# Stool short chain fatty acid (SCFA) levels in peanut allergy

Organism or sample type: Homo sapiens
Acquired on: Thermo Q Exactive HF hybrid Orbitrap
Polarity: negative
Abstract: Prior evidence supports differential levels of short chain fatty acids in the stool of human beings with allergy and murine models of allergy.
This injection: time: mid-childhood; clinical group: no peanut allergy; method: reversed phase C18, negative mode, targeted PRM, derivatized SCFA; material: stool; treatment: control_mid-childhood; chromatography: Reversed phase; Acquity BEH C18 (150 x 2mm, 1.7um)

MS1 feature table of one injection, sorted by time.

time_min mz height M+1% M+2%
8.13 374.9070 1.7e4 - -
8.13 375.8783 9.7e3 - -
8.13 351.9694 3.3e4 - -
8.13 212.9955 2.9e4 - -
8.13 317.0563 2.6e4 - -
8.13 269.0055 1.6e4 - -
8.13 190.9931 1.5e4 - -
8.13 228.9078 1.4e4 - -
8.14 292.0345 2.6e4 - -
8.14 252.9034 2.5e4 - -
8.14 187.0181 1.9e4 - -
8.14 361.9982 1.7e4 - -
8.14 198.9995 2.8e4 - -
8.14 305.0336 2.5e4 - -
8.14 335.0338 1.6e4 - -
8.14 319.0223 1.4e4 - -
8.15 427.9886 2.5e4 - -
8.15 331.9328 2.5e4 - -
8.15 173.0024 2.2e4 - -
8.15 289.1001 2.2e4 - -
8.15 159.8930 2.1e4 - -
8.15 334.0253 3.2e4 - -
8.15 193.0089 2.9e4 - -
8.15 288.9918 2.4e4 - -
8.16 365.8840 3.3e4 - -
8.16 272.1101 2.8e4 - -
8.16 263.0051 2.8e4 - -
8.16 212.9791 2.7e4 - -
8.16 400.0147 2.5e4 - -
8.16 182.9210 2.4e4 - -
8.16 381.0197 2.1e4 - -
8.16 168.0294 2.0e4 - -
8.16 152.9961 1.9e4 - -
8.16 294.9534 3.4e4 - -
8.16 368.0347 3.3e4 - -
8.16 263.1561 3.1e4 - -
8.16 287.0325 3.0e4 - -
8.16 317.0034 2.7e4 - -
8.16 235.8615 2.5e4 - -
8.16 289.0120 2.5e4 - -
8.16 299.0161 2.2e4 - -
8.16 385.1224 2.1e4 - -
8.16 173.0224 1.7e4 - -
8.17 333.0350 2.5e4 - -
8.17 307.0317 2.0e4 - -
8.17 209.1119 2.0e4 - -
8.18 204.9890 2.9e4 - -
8.18 190.8879 2.8e4 - -
8.18 421.8840 2.2e4 - -
8.18 403.1128 2.2e4 - -
8.18 324.9931 2.2e4 - -
8.18 160.8919 3.2e4 - -
8.18 178.9771 3.1e4 - -
8.19 203.0134 3.0e4 - -
8.19 486.1769 2.7e4 - -
8.19 209.9351 2.3e4 - -
8.19 154.9179 1.7e4 - -
8.19 206.9884 2.9e4 - -
8.19 246.8865 2.6e4 - -
8.19 367.0111 2.2e4 - -
8.19 335.0338 2.2e4 - -
8.19 253.9552 2.1e4 - -
8.19 180.8991 1.3e4 - -
8.20 239.0149 1.9e4 - -
8.20 200.9976 1.5e4 - -
8.20 187.9413 1.4e4 - -
8.20 198.9224 1.2e4 - -
8.20 232.9445 1.8e4 - -
8.20 196.9465 1.7e4 - -
8.20 231.0081 1.5e4 - -
8.21 261.0005 2.6e4 - -
8.21 241.8825 2.4e4 - -
8.21 162.0189 1.6e4 - -
8.21 294.1099 1.5e4 - -
8.21 187.0183 1.5e4 - -
8.21 259.8164 1.4e4 - -
8.21 247.9238 1.3e4 - -
8.21 254.9898 1.2e4 - -
8.21 236.9791 1.8e4 - -
8.21 329.8388 1.5e4 - -
8.21 168.0295 1.2e4 - -
8.22 230.7662 3.0e4 - -
8.22 165.0186 1.5e4 - -
8.22 170.9867 1.2e4 - -
8.22 237.9247 1.1e4 - -
8.22 234.9342 9.5e3 - -
8.22 207.0047 8.8e3 - -
8.22 311.8338 8.7e3 - -
8.22 185.0062 6.5e3 - -
8.22 327.8596 5.9e3 - -
8.22 163.9406 1.3e4 - -
8.22 155.9307 1.0e4 - -
8.22 174.9138 9.8e3 - -
8.22 193.9317 9.7e3 - -
8.22 236.7587 9.3e3 - -
8.22 188.9326 8.6e3 - -
8.22 176.9515 8.5e3 - -
8.22 228.9084 8.5e3 - -
8.22 301.0319 6.3e3 - -
8.22 269.0257 5.9e3 - -
8.23 232.9350 1.3e4 - -
8.23 190.9930 1.1e4 - -
8.23 151.0392 8.9e3 - -
8.23 199.0020 8.6e3 - -
8.23 219.8453 8.6e3 - -
8.23 225.0495 3.0e4 - -
8.23 153.9324 1.4e4 - -
8.23 162.8383 1.2e4 - -
8.23 216.9370 1.1e4 - -
8.23 283.9472 7.8e3 - -
8.24 283.9135 1.5e4 - -
8.24 265.8901 1.3e4 - -
8.24 174.9257 9.0e3 - -
8.24 233.0243 6.5e3 - -
8.24 267.0264 5.4e3 - -
8.24 226.9178 9.2e3 - -
8.24 207.9840 7.7e3 - -
8.24 230.9088 7.4e3 - -
8.24 200.9192 7.0e3 - -
8.24 184.8951 6.1e3 - -
8.24 251.8223 5.7e3 - -
8.25 333.8985 6.6e3 - -
8.25 387.0104 5.8e3 - -
8.25 168.9803 5.7e3 - -
8.25 310.1604 2.1e4 - -
8.25 445.1119 1.6e4 - -
8.25 261.0167 6.0e3 - -
8.25 241.8921 1.8e4 - -
8.25 190.9932 1.0e4 - -
8.25 184.9179 5.6e3 - -
8.25 314.8511 5.5e3 - -
8.25 254.8922 5.4e3 - -
8.26 293.8852 1.5e4 - -
8.26 257.0255 1.0e4 - -
8.26 186.9983 6.9e3 - -
8.26 436.8776 5.7e3 - -
8.26 160.8413 1.1e4 - -
8.26 201.9320 8.1e3 - -
8.26 316.9868 6.5e3 - -
8.26 433.8720 6.1e3 - -
8.27 327.1102 1.4e4 - -
8.27 222.8992 5.7e3 - -
8.27 309.8703 5.6e3 - -
8.28 199.9209 2.4e4 - -
8.28 280.0942 1.2e4 - -
8.28 235.8633 1.2e4 - -
8.28 243.9470 8.3e3 - -
8.28 219.8624 8.0e3 - -
8.28 393.0823 2.0e4 - -
8.28 361.0715 1.1e4 - -
8.29 228.1604 3.0e4 - -
8.29 299.0267 2.5e4 - -
8.29 172.8296 1.0e4 - -
8.29 171.1020 7.5e3 - -
8.29 323.9096 5.9e3 - -
8.29 251.0513 5.4e3 - -
8.29 363.0430 9.0e3 - -
8.29 344.1451 7.0e3 - -
8.29 317.0373 6.7e3 - -
8.29 424.8189 6.3e3 - -
8.29 207.0508 5.9e3 - -
8.29 226.8996 6.1e3 - -
8.29 346.9977 6.1e3 - -
8.30 231.0084 6.3e3 - -
8.30 294.1100 1.7e4 - -
8.30 203.8441 1.0e4 - -
8.30 185.0273 6.2e3 - -
8.30 225.0459 5.6e3 - -
8.30 213.8729 5.5e3 - -
8.31 388.1350 8.2e3 - -
8.31 218.9632 6.1e3 - -
8.31 278.9901 6.0e3 - -
8.31 307.1415 2.2e4 - -
8.32 170.9866 9.0e3 - -
8.32 187.0066 7.7e3 - -
8.32 292.9092 5.5e3 - -
8.33 339.1140 8.3e3 - -
8.33 207.0247 7.4e3 - -
8.33 297.0169 6.0e3 - -
8.33 207.0082 5.6e3 - -
8.33 170.9867 9.2e3 - -
8.33 403.8787 7.3e3 - -
8.33 385.1159 6.8e3 - -
8.34 349.1773 1.9e4 - -
8.34 154.9274 1.1e4 - -
8.34 343.0226 6.1e3 - -
8.34 323.9097 5.5e3 - -
8.34 303.1717 1.0e4 - -
8.34 212.9106 6.1e3 - -
8.34 251.8223 5.8e3 - -
8.34 202.9181 5.7e3 - -
8.34 179.0344 5.7e3 - -
8.35 173.8285 2.6e4 - -
8.35 164.0458 5.4e3 - -
8.35 226.9005 7.0e3 - -
8.35 350.8588 8.9e3 - -
8.35 213.1130 7.1e3 - -
8.36 174.9965 8.1e3 - -
8.36 436.8777 5.6e3 - -
8.36 385.9765 1.6e4 - -
8.36 384.1857 1.2e4 - -
8.36 318.8752 6.3e3 - -
8.36 183.0069 5.9e3 - -
8.37 458.1438 2.0e4 - -
8.37 158.8923 9.4e3 - -
8.37 233.9467 8.1e3 - -
8.37 330.8996 8.0e3 - -
8.37 298.8877 6.0e3 - -
8.37 379.1938 2.9e4 - -
8.37 170.9868 9.0e3 - -
8.37 222.8991 6.7e3 - -
8.37 433.8720 6.4e3 - -
8.37 153.0160 6.1e3 - -
8.37 213.8729 5.8e3 - -
8.37 351.1685 5.6e3 - -
8.38 214.0484 6.1e3 - -
8.38 427.0414 5.8e3 - -
8.38 317.1953 5.5e3 - -
8.38 250.1451 7.5e3 - -
8.38 368.1659 6.7e3 - -
8.39 349.9378 1.8e4 - -
8.39 401.1472 1.3e4 - -
8.39 338.0999 1.1e4 - -
8.39 256.8898 6.4e3 - -
8.39 157.0498 6.0e3 - -
8.39 201.0540 5.8e3 - -
8.40 235.8605 1.7e4 - -
8.40 165.8937 1.1e4 - -
8.40 327.9742 1.1e4 - -
8.40 207.8772 7.0e3 - -
8.40 239.0925 1.9e4 - -
8.40 279.9549 1.3e4 - -
8.40 174.9980 6.4e3 - -
8.41 480.1128 1.3e4 - -
8.41 231.0080 7.0e3 - -
8.41 219.9231 6.8e3 - -
8.41 225.9157 6.0e3 - -
8.41 485.1045 1.8e4 - -
8.41 403.8789 7.1e3 - -
8.41 418.1142 6.8e3 - -
8.41 212.9106 6.1e3 - -
8.41 267.0264 5.7e3 - -
8.41 229.9009 5.5e3 - -
8.42 254.8923 6.1e3 - -
8.42 236.7589 6.0e3 - -
8.42 420.8417 1.4e4 - -
8.42 242.8747 6.5e3 - -
8.42 200.9192 6.4e3 - -
8.43 388.1712 3.3e4 - -
8.43 385.1523 7.4e3 - -
8.43 387.0104 6.5e3 - -
8.43 238.0469 8.6e3 - -
8.43 283.9472 7.5e3 - -
8.43 429.8602 6.3e3 - -
8.43 160.9820 6.2e3 - -
8.43 155.9307 6.1e3 - -
8.43 187.0065 5.6e3 - -
8.44 467.2869 6.4e3 - -
8.44 306.0735 2.8e4 - -
8.44 389.1746 8.4e3 - -
8.44 295.0414 5.9e3 - -
8.44 318.8753 5.8e3 - -
8.45 450.1678 1.1e4 - -
8.45 316.9868 9.1e3 - -
8.45 223.2013 8.2e3 - -
8.45 153.8677 7.2e3 - -
8.45 386.9903 5.7e3 - -
8.45 257.9192 5.7e3 - -
8.45 291.8840 5.4e3 - -
8.45 280.0942 1.2e4 - -
8.45 307.8753 6.1e3 - -
8.45 265.8512 2.7e4 - -
8.45 201.1129 1.3e4 - -
8.45 252.9942 5.4e3 - -
8.46 336.0762 1.2e4 - -
8.46 192.8900 9.0e3 - -
8.46 183.0065 6.5e3 - -
8.46 352.0791 5.9e3 - -
8.46 177.0398 5.6e3 - -
8.46 259.8562 5.5e3 - -
8.46 363.0952 1.1e4 - -
8.46 347.1082 7.6e3 - -
8.46 234.0522 7.1e3 - -
8.46 155.8648 5.8e3 - -
8.48 207.9842 6.9e3 - -
8.48 157.0498 5.6e3 - -
8.48 310.9965 5.4e3 - -
8.48 182.9768 6.3e3 - -
8.48 162.9980 5.9e3 - -
8.49 170.9865 8.7e3 - -
8.49 189.8702 5.8e3 - -
8.49 163.8966 3.1e4 - -
8.49 370.1373 6.1e3 - -
8.49 168.8356 1.2e4 - -
8.49 343.1182 6.7e3 - -
8.49 342.8252 6.7e3 - -
8.49 324.0173 6.3e3 - -
8.49 292.9092 5.6e3 - -
8.49 254.8923 5.6e3 - -
8.50 349.1774 2.4e4 - -
8.50 253.0306 7.5e3 - -
8.50 221.8423 6.4e3 - -
8.50 155.9307 6.0e3 - -
8.50 303.1718 9.3e3 - -
8.50 352.8725 5.6e3 - -
8.50 385.0313 5.5e3 - -
8.51 411.8553 5.4e3 - -
8.51 253.1185 6.5e3 - -
8.51 217.0292 5.5e3 - -
8.52 288.0922 6.7e3 - -
8.52 436.8777 6.3e3 - -
8.52 207.0508 6.1e3 - -
8.52 197.8075 3.0e4 - -
8.52 195.8104 2.3e4 - -
8.52 194.0567 1.6e4 - -
8.52 208.0725 1.5e4 - -
8.52 223.0916 1.4e4 - -
8.52 314.8744 7.3e3 - -
8.52 187.0066 6.8e3 - -
8.52 173.0813 6.6e3 - -
8.52 154.8977 6.6e3 - -
8.52 269.0257 6.2e3 - -
8.52 298.8876 6.2e3 - -
8.52 251.0513 5.9e3 - -
8.52 207.0048 5.7e3 - -
8.53 199.8046 1.4e4 - -
8.53 187.8731 1.0e4 - -
8.53 346.9977 6.1e3 - -
8.53 256.9856 5.4e3 - -
8.54 302.8993 9.8e3 - -
8.54 190.9932 9.6e3 - -
8.54 231.0088 8.4e3 - -
8.54 470.1434 7.4e3 - -
8.54 387.0104 6.8e3 - -
8.54 367.0203 6.5e3 - -
8.54 183.0065 6.4e3 - -
8.54 348.9932 5.7e3 - -
8.54 184.8968 5.6e3 - -
8.55 222.8991 6.0e3 - -
8.55 322.9776 6.7e3 - -
8.55 170.9867 8.6e3 - -
8.55 226.9007 6.5e3 - -
8.56 190.9929 7.8e3 - -
8.56 351.0290 6.1e3 - -
8.56 251.8223 5.7e3 - -
8.56 429.8602 5.5e3 - -
8.57 327.8596 5.6e3 - -
8.57 222.9110 5.6e3 - -
8.57 292.9093 5.5e3 - -
8.57 161.9129 7.1e3 - -
8.57 196.9545 6.2e3 - -
8.58 177.0399 5.9e3 - -
8.58 164.9962 5.6e3 - -
8.58 247.0838 2.8e4 - -
8.58 293.0896 2.0e4 - -
8.58 343.9064 8.2e3 - -
8.58 263.0152 6.7e3 - -
8.58 267.0064 6.1e3 - -
8.58 424.8188 5.5e3 - -
8.58 362.9414 7.2e3 - -
8.58 322.9777 5.5e3 - -
8.58 259.8562 5.4e3 - -
8.59 170.9868 9.6e3 - -
8.59 314.8744 6.6e3 - -
8.59 242.9862 6.0e3 - -
8.60 247.0200 8.4e3 - -
8.60 332.9224 6.1e3 - -
8.61 185.0273 6.2e3 - -
8.61 203.0134 1.2e4 - -
8.61 380.2377 6.8e3 - -
8.62 361.0134 7.8e3 - -
8.62 223.2013 1.7e4 - -
8.62 426.0839 1.3e4 - -
8.62 329.0070 6.9e3 - -
8.62 324.8591 6.6e3 - -
8.62 200.9191 7.3e3 - -
8.62 219.9499 6.9e3 - -
8.62 267.0264 6.7e3 - -
8.63 487.0032 2.1e4 - -
8.63 476.2847 1.8e4 - -
8.63 235.8614 1.8e4 - -
8.63 235.9922 1.1e4 - -
8.63 236.7588 1.0e4 - -
8.63 282.9540 9.8e3 - -
8.63 164.9282 9.7e3 - -
8.63 174.9972 8.3e3 - -
8.63 180.8126 7.5e3 - -
8.63 311.0164 6.7e3 - -
8.63 215.1287 5.7e3 - -
8.63 485.0054 3.0e4 - -
8.63 485.0739 1.1e4 - -
8.63 285.0370 8.6e3 - -
8.63 342.0078 6.4e3 - -
8.63 218.9632 5.6e3 - -
8.64 234.7615 3.0e4 - -
8.64 221.9210 2.1e4 - -
8.64 445.0651 1.2e4 - -
8.64 378.1479 1.1e4 - -
8.64 256.8898 9.2e3 - -
8.64 449.0073 9.2e3 - -
